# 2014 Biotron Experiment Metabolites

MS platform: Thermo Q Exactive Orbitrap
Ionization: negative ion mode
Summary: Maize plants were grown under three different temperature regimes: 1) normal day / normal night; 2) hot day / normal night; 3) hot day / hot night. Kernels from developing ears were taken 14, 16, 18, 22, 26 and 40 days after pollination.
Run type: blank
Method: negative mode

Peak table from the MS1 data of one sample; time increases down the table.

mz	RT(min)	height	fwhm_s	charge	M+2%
100.0401	17.42	2.2e4	2	-	-
112.0189	17.42	5.1e4	1	-	-
125.0144	17.42	5.1e4	2	-	-
123.0676	17.42	2.5e4	3	-	-
108.0328	17.42	2.4e4	3	-	-
203.0362	17.43	2.4e4	2	-	-
111.9373	17.43	2.4e4	2	-	-
80.0329	17.44	3.0e4	4	-	-
166.0507	17.44	2.6e4	9	-	-
143.0126	17.44	2.2e4	2	-	-
120.0395	17.45	2.4e4	7	-	-
98.0118	17.46	2.2e4	2	-	-
131.0234	17.47	1.7e5	1	-	-
151.0371	17.47	9.6e4	2	-	-
147.0434	17.47	8.9e4	6	-	-
211.0487	17.47	5.9e4	3	-	-
125.0142	17.47	5.8e4	3	-	-
199.0371	17.47	5.8e4	2	-	-
199.0489	17.47	5.5e4	3	-	-
174.0302	17.47	5.2e4	5	-	-
212.0573	17.47	4.4e4	6	-	-
127.0257	17.47	4.2e4	3	-	-
188.0689	17.47	4.1e4	4	-	-
123.0394	17.47	2.7e4	5	-	-
115.9206	17.49	2.4e4	4	-	-
